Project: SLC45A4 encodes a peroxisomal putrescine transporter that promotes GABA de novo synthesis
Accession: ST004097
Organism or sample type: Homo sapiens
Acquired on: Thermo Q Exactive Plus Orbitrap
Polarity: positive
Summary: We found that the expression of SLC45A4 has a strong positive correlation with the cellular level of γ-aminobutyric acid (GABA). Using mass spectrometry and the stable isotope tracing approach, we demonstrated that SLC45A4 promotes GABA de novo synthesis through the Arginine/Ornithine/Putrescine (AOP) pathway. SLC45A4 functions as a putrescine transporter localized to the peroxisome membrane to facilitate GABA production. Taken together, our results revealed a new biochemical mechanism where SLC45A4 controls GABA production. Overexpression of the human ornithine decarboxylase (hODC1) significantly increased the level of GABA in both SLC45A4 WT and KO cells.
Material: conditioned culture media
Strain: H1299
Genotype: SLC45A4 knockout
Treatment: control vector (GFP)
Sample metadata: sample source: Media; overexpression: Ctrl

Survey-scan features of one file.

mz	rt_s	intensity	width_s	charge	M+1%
197.968	718	5.3e4	177	-	-
254.005	719	1.7e5	346	-	-
232.023	719	7.0e4	367	-	-
132.077	719	4.3e4	33	-	-
264.145	719	4.5e4	54	-	-
392.265	720	4.5e4	27	-	-
481.318	721	4.3e4	5	-	-
200.201	721	4.2e4	35	-	-
296.101	722	5.8e4	205	-	-
230.989	725	1.2e5	345	-	-
213.160	725	4.4e4	34	-	-
259.105	727	4.3e4	49	-	-
337.899	727	6.4e4	43	-	-
650.396	728	4.3e4	33	-	-
264.145	729	4.4e4	37	-	-
327.202	729	4.2e4	10	-	-
179.118	732	4.8e4	88	-	-
446.260	732	4.2e4	6	-	-
182.978	733	2.0e5	348	-	-
245.099	738	4.7e4	19	-	-
650.396	741	5.1e4	34	-	-
503.330	744	4.6e4	19	-	-
146.093	744	4.3e4	3	-	-
153.103	745	4.8e4	58	-	-
584.357	745	5.3e4	53	-	-
322.213	746	4.3e4	18	-	-
628.383	747	5.3e4	22	-	-
250.058	747	4.3e4	28	-	-
173.079	750	2.0e5	198	-	-
267.121	751	4.3e4	10	-	-
429.276	751	5.4e4	17	-	-
540.331	751	4.4e4	33	-	-
395.239	751	4.2e4	47	-	-
222.149	752	4.7e4	74	-	-
237.134	752	4.5e4	9	-	-
371.253	752	4.5e4	5	-	-
230.917	752	4.4e4	37	-	-
241.148	755	4.7e4	77	-	-
296.171	756	4.4e4	19	-	-
724.470	756	4.4e4	16	-	-
233.100	756	8.2e4	193	-	-
433.284	756	4.7e4	47	-	-
414.270	756	4.4e4	15	-	-
139.087	759	4.3e4	11	-	-
564.360	760	5.2e4	193	-	-
111.017	760	4.5e4	48	-	-
141.102	761	4.5e4	44	-	-
197.128	761	4.5e4	21	-	-
177.039	764	5.8e4	162	-	-
296.171	764	4.4e4	14	-	-
310.222	764	4.3e4	9	-	-
371.252	764	4.8e4	20	-	-
429.275	764	4.3e4	3	-	-
446.260	766	4.6e4	39	-	-
115.123	766	5.4e4	218	-	-
724.470	767	4.3e4	12	-	-
338.108	767	4.3e4	20	-	-
248.170	767	4.6e4	49	-	-
241.050	767	9.6e4	45	-	-
200.023	769	1.1e5	47	-	-
134.118	769	5.0e4	87	-	-
280.954	769	8.2e4	48	-	-
451.289	769	4.6e4	26	-	-
429.275	769	4.3e4	6	-	-
157.975	769	5.1e4	72	-	-
117.030	771	4.2e4	30	-	-
157.084	772	4.2e4	37	-	-
261.131	772	4.5e4	32	-	-
168.946	773	4.2e4	23	-	-
152.203	773	1.4e5	29	-	-
437.793	774	4.9e4	12	-	-
222.005	775	1.0e5	55	-	-
262.982	775	6.3e4	49	-	-
182.032	776	5.0e4	42	-	-
184.046	776	5.3e4	25	-	-
176.997	777	5.9e4	41	-	-
209.139	777	4.8e4	210	-	-
167.049	779	6.4e4	50	-	-
166.052	779	5.0e4	32	-	-
219.110	779	1.4e5	39	-	-
199.999	779	7.4e4	25	-	-
247.004	779	5.7e4	33	-	-
206.078	779	4.5e4	36	-	-
105.043	780	6.5e4	368	-	-
584.357	780	4.3e4	7	-	-
252.171	780	6.1e4	229	-	-
186.996	781	6.8e4	50	-	-
298.150	781	5.5e4	73	-	-
75.101	781	4.6e4	52	-	-
206.028	782	4.4e4	23	-	-
184.889	783	1.0e5	87	-	-
253.045	783	4.4e4	5	-	-
284.134	783	4.3e4	6	-	-
153.077	783	4.2e4	29	-	-
327.202	784	5.0e4	3	-	-
187.058	785	2.1e5	370	-	-
230.248	785	7.1e4	458	-	-
244.166	785	4.6e4	41	-	-
178.881	785	4.2e4	23	-	-
87.067	786	5.4e4	52	-	-
209.139	786	4.2e4	5	-	-
157.170	787	5.1e4	73	-	-
206.129	787	4.3e4	5	-	-
371.252	788	4.4e4	5	-	-
150.113	788	4.3e4	79	-	-
240.108	788	4.8e4	13	-	-
191.092	788	4.3e4	11	-	-
103.040	789	4.6e4	17	-	-
120.102	790	5.0e4	49	-	-
296.171	790	4.5e4	22	-	-
200.989	790	5.6e4	18	-	-
146.093	790	5.0e4	62	-	-
201.037	790	4.6e4	11	-	-
244.227	790	4.2e4	12	-	-
153.103	790	4.4e4	10	-	-
98.061	790	4.4e4	24	-	-
208.118	792	4.9e4	226	-	-
153.103	792	4.5e4	16	-	-
241.148	793	4.3e4	9	-	-
503.331	794	4.8e4	4	-	-
227.128	794	4.2e4	11	-	-
158.067	794	6.2e4	70	-	-
150.076	794	5.1e4	78	-	-
338.108	794	5.1e4	4	-	-
250.025	794	5.0e4	150	-	-
117.030	794	4.5e4	5	-	-
222.170	794	4.5e4	14	-	-
162.076	795	1.1e5	60	-	-
433.284	795	4.3e4	4	-	-
257.933	796	1.0e5	14	-	-
206.129	796	4.3e4	4	-	-
130.050	797	5.8e4	77	-	-
302.269	798	4.7e4	38	-	-
148.061	798	4.5e4	14	-	-
142.087	798	4.3e4	12	-	-
256.264	798	5.0e4	68	-	-
197.128	799	5.3e4	48	-	-
230.917	799	4.6e4	13	-	-
143.082	799	4.8e4	70	-	-
309.218	799	4.5e4	7	-	-
132.066	799	4.4e4	17	-	-
433.284	799	4.2e4	6	-	-
178.073	801	4.6e4	43	-	-
183.077	801	4.5e4	6	-	-
156.949	801	7.7e4	78	-	-
160.062	801	6.1e4	375	-	-
174.149	801	5.6e4	166	-	-
650.396	801	4.8e4	17	-	-
344.207	801	4.5e4	26	-	-
162.113	801	4.4e4	4	-	-
134.967	801	1.1e5	235	-	-
247.227	801	5.7e4	166	-	-
142.939	802	1.1e5	26	-	-
119.086	802	6.0e4	175	-	-
120.066	802	5.8e4	81	-	-
503.331	802	4.7e4	6	-	-
159.113	802	4.6e4	172	-	-
228.150	802	4.5e4	6	-	-
194.147	802	5.8e4	552	-	-
366.140	802	4.2e4	3	-	-
169.002	803	4.4e4	32	-	-
167.107	806	5.1e4	87	-	-
158.056	806	4.7e4	26	-	-
175.108	807	5.5e4	112	-	-
228.123	807	4.8e4	65	-	-
76.076	807	4.3e4	4	-	-
296.101	807	4.6e4	61	-	-
264.145	807	4.2e4	55	-	-
175.119	807	4.3e4	4	-	-
230.917	808	4.6e4	10	-	-
250.058	809	5.2e4	39	-	-
272.259	809	4.2e4	21	-	-
243.065	810	4.7e4	64	-	-
157.050	810	4.9e4	91	-	-
326.197	810	4.2e4	4	-	-
142.086	810	4.3e4	7	-	-
184.097	810	4.2e4	11	-	-
327.201	811	4.4e4	9	-	-
212.129	811	4.3e4	23	-	-
154.123	811	4.8e4	137	-	-
338.108	811	4.6e4	18	-	-
414.270	811	4.5e4	30	-	-
650.396	811	4.3e4	2	-	-
206.129	811	4.3e4	33	-	-
284.186	812	5.5e4	153	-	-
309.218	812	4.4e4	15	-	-
150.113	812	4.3e4	24	-	-
204.123	814	4.3e4	32	-	-
175.119	815	4.2e4	6	-	-
724.470	815	4.3e4	24	-	-
392.265	815	6.5e4	68	-	-
227.128	815	4.3e4	36	-	-
270.279	815	4.2e4	3	-	-
278.212	816	5.2e4	145	-	-
197.968	816	4.2e4	4	-	-
244.264	817	5.6e4	136	-	-
328.212	817	4.5e4	9	-	-
350.327	817	4.4e4	9	-	-
228.150	819	4.5e4	14	-	-
178.881	819	4.5e4	3	-	-
